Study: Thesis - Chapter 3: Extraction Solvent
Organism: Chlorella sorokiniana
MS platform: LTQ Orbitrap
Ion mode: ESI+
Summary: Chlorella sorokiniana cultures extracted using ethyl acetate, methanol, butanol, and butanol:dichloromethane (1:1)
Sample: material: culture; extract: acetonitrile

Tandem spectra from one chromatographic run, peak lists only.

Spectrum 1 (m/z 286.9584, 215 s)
98.9842, 7 / 124.9998, 21 / 160.9764, 24 / 162.9740, 10 / 186.9922, 15 / 188.9894, 11 / 204.8163, 9 / 204.9017, 41 / 204.9868, 8 / 222.9690, 51 / 224.9659, 100 / 258.1272, 7 / 258.1644, 7 / 284.0688, 21

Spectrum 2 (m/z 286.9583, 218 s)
96.8957, 6 / 103.0546, 7 / 124.9998, 24 / 160.9764, 20 / 162.9735, 10 / 186.9924, 16 / 199.2052, 10 / 204.9006, 40 / 222.9684, 50 / 224.9656, 100 / 228.2338, 5 / 252.1154, 6 / 258.0981, 6 / 284.0687, 20

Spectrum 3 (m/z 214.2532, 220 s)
119.0873, 3 / 127.1657, 3 / 141.0001, 5 / 158.0278, 6 / 161.8045, 3 / 204.8983, 6 / 204.9096, 22 / 204.9284, 4 / 209.1265, 3 / 214.2531, 100

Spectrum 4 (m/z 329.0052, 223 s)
98.9842, 30 / 174.9919, 48 / 176.9894, 16 / 204.8207, 13 / 204.8966, 12 / 204.9050, 43 / 251.0000, 42 / 252.1252, 7 / 252.9969, 100 / 258.1105, 9 / 274.2395, 8 / 278.7606, 7 / 284.0693, 25 / 306.2062, 7

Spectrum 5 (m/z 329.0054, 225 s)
91.0964, 6 / 98.9843, 25 / 174.9925, 50 / 176.9897, 16 / 204.8967, 12 / 204.9055, 41 / 207.2226, 6 / 240.8032, 6 / 244.1429, 8 / 251.0003, 40 / 252.9975, 100 / 258.0812, 9 / 258.1088, 7 / 284.0700, 22

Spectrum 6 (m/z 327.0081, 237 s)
98.9843, 16 / 170.0176, 5 / 174.9922, 43 / 176.0269, 5 / 204.8288, 5 / 204.9144, 28 / 204.9989, 6 / 250.9999, 100 / 258.1650, 5 / 258.1882, 4 / 284.0700, 15 / 295.3539, 4

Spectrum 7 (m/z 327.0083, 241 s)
98.9843, 23 / 164.0400, 4 / 174.9923, 50 / 204.8271, 7 / 204.9113, 31 / 204.9963, 6 / 251.0001, 100 / 274.2440, 6 / 284.0699, 14 / 302.8382, 4

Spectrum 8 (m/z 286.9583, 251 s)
124.9999, 21 / 160.9766, 22 / 162.9737, 10 / 186.9926, 13 / 188.9885, 7 / 204.8277, 6 / 204.9124, 28 / 222.9688, 46 / 224.9658, 100 / 252.1174, 5 / 258.0833, 6 / 258.1558, 5 / 274.2515, 5 / 284.0695, 16

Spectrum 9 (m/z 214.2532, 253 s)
83.8749, 3 / 91.0728, 3 / 109.0404, 3 / 120.9929, 3 / 136.8963, 3 / 140.9999, 5 / 147.8145, 3 / 158.0272, 8 / 199.2038, 3 / 204.9020, 5 / 204.9126, 19 / 204.9334, 3 / 204.9978, 4 / 214.2529, 100

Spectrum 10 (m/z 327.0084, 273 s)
80.1134, 5 / 98.9845, 22 / 174.9923, 49 / 204.8546, 5 / 204.9012, 7 / 204.9210, 21 / 251.0002, 100 / 252.1544, 5 / 253.2699, 5 / 258.1093, 6 / 258.2330, 6 / 273.2216, 6 / 284.0699, 16 / 318.0818, 5

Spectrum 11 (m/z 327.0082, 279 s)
86.9268, 4 / 98.9843, 16 / 117.0532, 4 / 174.9922, 45 / 188.8016, 4 / 204.9120, 31 / 249.8839, 5 / 250.9999, 100 / 255.9056, 5 / 258.1043, 5 / 258.1188, 6 / 258.1352, 4 / 284.0688, 16 / 315.7784, 4

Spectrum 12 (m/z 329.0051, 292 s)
98.9842, 39 / 173.9367, 8 / 174.9922, 52 / 176.9893, 30 / 204.8304, 10 / 204.9047, 17 / 204.9151, 43 / 204.9249, 20 / 205.0005, 8 / 250.9996, 43 / 252.9970, 100 / 258.1643, 9 / 258.2327, 10 / 284.0689, 28

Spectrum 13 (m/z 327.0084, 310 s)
98.9844, 21 / 144.8931, 5 / 174.9922, 41 / 204.8324, 5 / 204.9067, 5 / 204.9177, 30 / 209.7831, 4 / 249.8837, 4 / 250.9999, 100 / 258.1635, 8 / 258.1883, 5 / 273.8076, 4 / 284.0696, 17

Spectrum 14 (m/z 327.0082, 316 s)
98.9842, 24 / 141.8815, 4 / 174.9923, 50 / 198.1058, 4 / 204.9178, 28 / 214.0649, 4 / 231.2540, 4 / 251.0000, 100 / 252.1571, 6 / 253.2563, 4 / 258.0828, 6 / 284.0689, 15 / 290.1484, 4 / 302.3540, 5

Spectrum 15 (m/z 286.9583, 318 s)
98.9843, 6 / 125.0000, 25 / 160.9767, 25 / 162.9734, 7 / 186.9924, 16 / 188.9891, 8 / 199.1395, 5 / 199.2385, 6 / 204.9131, 29 / 222.9689, 45 / 224.9658, 100 / 252.1637, 6 / 258.1143, 5 / 284.0694, 19

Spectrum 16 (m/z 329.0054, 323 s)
98.9842, 29 / 174.9920, 43 / 176.9894, 20 / 204.9147, 27 / 204.9179, 29 / 204.9354, 14 / 251.0000, 45 / 252.9969, 100 / 258.1930, 10 / 258.2204, 8 / 284.0689, 25 / 302.3523, 9 / 313.9057, 7 / 319.7681, 7

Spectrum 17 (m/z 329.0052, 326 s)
98.9843, 34 / 132.9101, 7 / 174.9926, 41 / 176.9897, 22 / 192.0246, 7 / 204.8347, 8 / 204.8945, 7 / 204.9192, 43 / 204.9382, 9 / 228.0402, 7 / 251.0002, 45 / 252.9975, 100 / 258.1503, 8 / 284.0701, 22

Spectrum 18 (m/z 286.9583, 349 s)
100.9668, 6 / 125.0000, 26 / 160.9766, 19 / 162.9733, 10 / 186.9926, 10 / 204.8322, 6 / 204.9171, 39 / 205.0020, 8 / 222.9687, 57 / 223.2829, 6 / 224.9657, 100 / 231.9475, 6 / 252.1286, 7 / 284.0701, 17

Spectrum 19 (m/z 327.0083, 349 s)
98.9843, 18 / 133.9559, 5 / 174.9922, 51 / 199.2267, 5 / 199.8097, 5 / 204.9099, 16 / 204.9178, 28 / 251.0000, 100 / 258.1758, 5 / 258.2524, 5 / 258.2755, 6 / 272.8891, 5 / 274.2309, 6 / 284.0701, 19

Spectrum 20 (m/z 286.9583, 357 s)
89.9590, 8 / 124.9999, 26 / 160.9766, 19 / 186.9924, 16 / 199.2393, 8 / 204.8289, 8 / 204.9143, 46 / 204.9997, 11 / 222.9685, 59 / 224.9658, 100 / 249.8699, 7 / 258.2057, 8 / 258.2263, 8 / 284.0688, 27

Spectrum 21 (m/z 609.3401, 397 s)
204.9212, 37 / 204.9364, 10 / 205.0055, 9 / 257.0970, 8 / 258.1995, 8 / 274.2428, 8 / 279.1598, 13 / 284.0701, 22 / 335.0126, 7 / 373.2754, 7 / 418.4814, 9 / 472.4228, 12 / 550.6790, 7 / 609.3397, 100

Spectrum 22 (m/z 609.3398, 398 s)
204.9032, 7 / 204.9121, 12 / 204.9217, 42 / 258.1851, 9 / 276.8138, 7 / 279.1589, 12 / 284.0694, 25 / 292.2968, 6 / 310.7950, 9 / 375.0088, 6 / 389.6644, 7 / 472.4136, 9 / 571.1038, 9 / 609.3400, 100

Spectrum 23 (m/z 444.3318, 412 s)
149.0229, 9 / 204.9064, 8 / 204.9230, 25 / 204.9401, 8 / 205.0086, 6 / 215.8689, 5 / 249.8728, 5 / 258.2195, 6 / 274.2358, 5 / 279.1582, 9 / 284.0690, 16 / 315.1802, 100 / 389.3693, 5 / 415.0707, 5

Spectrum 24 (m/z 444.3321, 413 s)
118.1012, 5 / 149.0235, 9 / 167.0340, 5 / 204.9123, 7 / 204.9216, 29 / 204.9311, 5 / 258.0442, 5 / 279.1599, 7 / 284.0700, 15 / 302.3415, 5 / 315.1806, 100 / 329.3470, 6 / 418.4616, 6 / 419.4846, 5

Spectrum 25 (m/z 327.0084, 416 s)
98.9844, 22 / 99.9193, 7 / 174.9922, 47 / 204.8348, 8 / 204.9033, 9 / 204.9183, 39 / 204.9346, 8 / 219.0228, 5 / 227.8617, 5 / 230.8001, 5 / 251.0003, 100 / 258.1831, 8 / 258.2498, 5 / 284.0699, 24

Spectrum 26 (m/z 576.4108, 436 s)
149.0236, 15 / 204.8325, 8 / 204.9179, 43 / 205.0024, 9 / 258.2263, 9 / 277.2162, 62 / 279.1592, 14 / 284.0695, 20 / 321.2422, 25 / 359.2072, 10 / 447.2586, 100 / 471.3322, 13 / 472.4204, 8 / 515.3596, 13

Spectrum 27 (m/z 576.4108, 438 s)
149.0233, 12 / 204.9227, 34 / 233.1914, 8 / 235.1317, 8 / 277.2164, 69 / 279.1596, 19 / 284.0700, 24 / 321.2430, 24 / 359.2069, 10 / 418.4999, 8 / 447.2590, 100 / 471.3324, 18 / 472.4437, 9 / 515.3584, 16

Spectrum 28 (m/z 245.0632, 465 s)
55.0645, 5 / 65.9554, 6 / 89.9462, 6 / 142.0821, 7 / 149.1082, 6 / 154.0785, 6 / 178.9280, 7 / 199.2366, 7 / 204.8334, 11 / 204.9180, 48 / 210.8470, 8 / 215.0526, 100 / 245.0630, 11

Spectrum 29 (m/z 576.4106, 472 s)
149.0238, 9 / 204.9128, 21 / 233.1908, 7 / 235.1331, 6 / 255.1595, 9 / 277.2164, 63 / 279.1595, 9 / 284.0692, 12 / 321.2428, 21 / 359.2067, 8 / 403.2352, 6 / 447.2591, 100 / 471.3318, 16 / 515.3578, 10

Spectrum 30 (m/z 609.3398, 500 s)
204.9268, 18 / 204.9450, 4 / 258.2603, 3 / 274.2429, 4 / 279.1585, 6 / 284.0694, 10 / 317.2816, 4 / 329.3369, 3 / 382.9706, 4 / 389.6532, 7 / 500.6644, 3 / 524.1776, 3 / 537.5188, 5 / 609.3398, 100

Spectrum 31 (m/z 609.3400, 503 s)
204.8446, 4 / 204.9066, 6 / 204.9292, 24 / 204.9487, 5 / 258.2403, 5 / 258.2614, 4 / 279.1597, 6 / 284.0702, 15 / 373.2823, 4 / 389.6589, 8 / 389.9066, 5 / 465.5087, 4 / 602.2572, 4 / 609.3397, 100

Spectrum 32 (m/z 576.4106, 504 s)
149.0238, 6 / 204.9217, 9 / 204.9307, 20 / 233.1902, 7 / 235.1330, 8 / 277.2164, 72 / 279.1592, 10 / 284.0698, 11 / 321.2424, 20 / 323.1855, 5 / 359.2074, 11 / 447.2592, 100 / 471.3318, 15 / 515.3586, 13

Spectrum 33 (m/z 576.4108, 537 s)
149.0236, 11 / 204.9302, 28 / 235.1339, 8 / 258.2066, 6 / 277.2164, 68 / 279.1581, 9 / 284.0690, 15 / 321.2425, 23 / 335.0496, 6 / 359.2082, 9 / 403.2310, 8 / 447.2591, 100 / 471.3305, 13 / 515.3589, 10

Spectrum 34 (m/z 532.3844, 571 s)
149.0235, 6 / 199.2247, 4 / 204.9150, 6 / 204.9234, 20 / 205.0080, 6 / 233.1898, 4 / 258.2596, 4 / 277.2163, 15 / 279.1589, 7 / 284.0694, 13 / 315.1818, 4 / 321.2425, 26 / 403.2328, 100

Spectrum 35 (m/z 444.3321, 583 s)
204.9202, 6 / 204.9299, 18 / 204.9425, 7 / 279.1597, 7 / 284.0696, 11 / 315.1801, 100 / 373.2657, 4

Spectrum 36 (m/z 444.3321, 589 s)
127.9304, 5 / 149.0238, 6 / 199.2321, 5 / 204.8432, 5 / 204.9197, 9 / 204.9290, 24 / 252.1546, 5 / 258.1970, 5 / 258.2849, 4 / 279.1588, 6 / 284.0704, 15 / 315.1803, 100 / 415.9652, 4

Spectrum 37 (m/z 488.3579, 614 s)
149.0235, 9 / 199.2352, 7 / 204.9243, 40 / 204.9359, 8 / 205.0090, 8 / 258.1627, 7 / 258.2395, 8 / 258.3033, 8 / 277.2153, 11 / 284.0695, 22 / 359.2067, 100 / 366.3642, 7 / 390.2593, 8 / 472.4579, 7

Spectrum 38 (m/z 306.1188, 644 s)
127.0392, 100 / 204.8436, 5 / 204.9283, 26 / 205.0131, 6 / 284.0701, 15 / 302.3589, 5

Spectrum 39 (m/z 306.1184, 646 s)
99.0442, 4 / 127.0392, 100 / 204.9282, 18 / 284.0697, 10

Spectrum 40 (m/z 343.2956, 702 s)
199.2252, 4 / 204.8414, 5 / 204.9273, 23 / 205.0135, 4 / 240.2321, 100 / 252.1424, 4 / 258.1597, 4 / 282.0016, 4 / 284.0691, 12 / 302.3448, 4 / 335.0041, 5

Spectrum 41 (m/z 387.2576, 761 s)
149.0237, 14 / 180.1366, 7 / 204.8497, 8 / 204.9246, 10 / 204.9339, 42 / 207.1017, 34 / 208.1052, 47 / 258.3139, 9 / 279.1586, 14 / 279.8133, 8 / 284.0699, 24 / 313.1645, 29 / 314.1678, 100 / 373.3111, 8

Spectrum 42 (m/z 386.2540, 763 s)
149.0233, 17 / 191.1795, 7 / 204.9162, 14 / 204.9314, 34 / 204.9467, 10 / 205.0169, 7 / 207.1018, 38 / 208.1051, 50 / 258.3221, 8 / 284.0701, 23 / 313.1645, 33 / 314.1678, 100 / 329.3300, 9 / 344.4197, 7

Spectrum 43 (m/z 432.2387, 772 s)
149.0234, 20 / 167.8457, 7 / 204.8498, 7 / 204.9252, 13 / 204.9348, 40 / 204.9491, 7 / 257.9825, 6 / 258.3002, 8 / 264.2430, 8 / 284.0697, 21 / 311.8806, 7 / 329.3113, 7 / 373.3089, 7 / 387.1801, 100

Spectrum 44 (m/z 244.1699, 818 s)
57.0606, 12 / 57.9340, 13 / 60.0841, 12 / 68.8923, 11 / 106.9551, 13 / 148.0482, 12 / 161.8897, 13 / 187.0602, 12 / 204.8525, 22 / 204.9382, 100 / 205.0233, 17

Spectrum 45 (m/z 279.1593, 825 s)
65.9148, 7 / 80.0642, 6 / 116.1227, 7 / 142.0743, 7 / 149.0235, 100 / 167.0332, 13 / 204.9184, 7 / 204.9316, 12 / 204.9408, 40 / 204.9534, 7 / 215.7895, 7 / 258.2276, 7 / 258.2474, 10 / 258.2765, 7

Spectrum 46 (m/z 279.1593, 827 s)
74.0476, 6 / 77.9445, 5 / 111.1408, 7 / 133.0319, 6 / 149.0236, 100 / 151.8903, 5 / 192.1739, 8 / 204.9295, 12 / 204.9391, 37 / 204.9554, 13 / 252.1613, 8 / 258.3019, 7 / 258.3166, 7 / 259.9698, 6

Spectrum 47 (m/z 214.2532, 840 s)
52.8930, 3 / 61.0343, 3 / 64.0661, 3 / 78.0517, 3 / 82.0372, 3 / 150.1052, 4 / 156.1853, 3 / 165.1808, 3 / 167.1900, 3 / 180.9715, 3 / 204.9231, 4 / 204.9406, 20 / 204.9590, 5 / 214.2528, 100

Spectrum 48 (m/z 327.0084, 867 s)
98.9843, 25 / 170.8202, 6 / 174.9925, 47 / 204.8586, 8 / 204.9289, 12 / 204.9434, 37 / 204.9612, 9 / 244.2119, 7 / 251.0004, 100 / 252.1374, 7 / 258.2197, 6 / 258.2719, 8 / 274.2499, 6 / 284.0699, 23

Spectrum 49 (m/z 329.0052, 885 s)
98.9843, 23 / 153.8268, 7 / 174.9922, 34 / 176.9895, 20 / 204.2156, 8 / 204.8585, 7 / 204.9348, 17 / 204.9438, 42 / 204.9534, 14 / 251.0002, 41 / 252.9972, 100 / 258.2447, 9 / 258.2681, 7 / 284.0696, 26

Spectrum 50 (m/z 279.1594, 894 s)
98.9230, 7 / 112.0653, 6 / 149.0235, 100 / 167.0340, 10 / 204.8533, 10 / 204.9390, 45 / 205.0241, 9 / 206.0622, 7 / 221.8303, 6 / 238.3012, 6 / 243.2769, 6 / 243.9295, 7 / 249.8916, 8 / 258.3139, 7

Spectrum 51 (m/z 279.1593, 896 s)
112.0632, 7 / 149.0234, 100 / 151.1509, 7 / 167.0332, 11 / 183.0142, 6 / 204.8585, 8 / 204.9333, 8 / 204.9439, 45 / 218.8653, 6 / 222.7556, 7 / 227.0727, 6 / 249.8750, 7 / 258.3009, 6 / 274.2389, 9

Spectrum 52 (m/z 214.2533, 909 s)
70.0877, 3 / 81.8768, 4 / 113.9078, 3 / 153.8556, 4 / 158.1694, 3 / 171.8641, 4 / 199.2348, 3 / 204.9227, 3 / 204.9315, 4 / 204.9362, 3 / 204.9468, 24 / 204.9638, 6 / 205.0321, 6 / 214.2529, 100

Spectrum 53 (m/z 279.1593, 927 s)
93.9877, 6 / 112.9978, 6 / 149.0234, 100 / 167.0339, 10 / 178.7928, 5 / 188.1514, 7 / 193.9861, 6 / 199.2106, 9 / 204.9482, 46 / 205.0338, 8 / 251.8644, 6 / 268.9076, 7 / 274.0292, 6

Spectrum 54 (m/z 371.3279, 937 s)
91.0845, 4 / 135.9227, 4 / 166.2012, 4 / 184.9440, 5 / 196.9969, 4 / 204.9391, 28 / 258.2584, 4 / 258.2747, 5 / 268.2633, 100 / 284.0690, 16 / 364.2440, 4

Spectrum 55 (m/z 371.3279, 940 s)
204.8230, 4 / 204.8752, 7 / 204.9357, 6 / 204.9447, 16 / 204.9534, 21 / 204.9616, 14 / 252.1608, 5 / 252.1731, 4 / 258.3015, 4 / 268.2632, 100 / 284.0694, 16 / 295.9378, 5 / 336.2443, 4 / 339.3533, 4

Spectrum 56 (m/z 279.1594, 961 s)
99.9100, 8 / 149.0235, 100 / 182.2224, 7 / 204.8528, 10 / 204.9143, 8 / 204.9295, 15 / 204.9388, 47 / 205.0250, 8 / 213.7744, 7 / 224.8335, 8 / 245.2058, 7 / 258.2305, 9 / 258.2766, 9 / 258.2975, 8

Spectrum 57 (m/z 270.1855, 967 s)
72.9272, 3 / 76.9705, 4 / 111.0654, 3 / 119.0057, 3 / 125.8463, 3 / 133.8701, 5 / 146.0237, 3 / 156.9207, 3 / 170.0183, 4 / 195.1237, 4 / 204.9348, 24 / 218.0852, 4 / 261.2729, 4 / 270.1852, 100

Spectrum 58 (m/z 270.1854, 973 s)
63.9875, 13 / 98.9786, 13 / 139.0769, 12 / 157.9819, 12 / 165.1648, 13 / 177.8086, 15 / 186.0880, 12 / 204.8543, 21 / 204.9394, 100 / 205.0232, 21 / 229.1314, 13 / 251.9905, 12 / 258.2912, 16 / 258.7452, 14

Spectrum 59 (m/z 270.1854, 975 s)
64.8998, 15 / 65.0123, 14 / 89.8773, 14 / 95.9052, 14 / 143.8357, 16 / 169.0209, 14 / 199.2283, 17 / 204.8542, 20 / 204.9387, 100 / 205.0241, 21 / 209.9603, 15 / 252.1496, 22 / 258.2937, 18 / 258.3254, 19

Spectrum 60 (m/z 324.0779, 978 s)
124.0101, 6 / 193.1799, 7 / 204.9207, 12 / 204.9422, 40 / 204.9526, 12 / 204.9611, 8 / 204.9760, 8 / 205.0270, 9 / 215.2757, 7 / 258.9892, 7 / 278.8663, 6 / 284.0692, 24 / 289.9067, 7 / 324.0782, 100
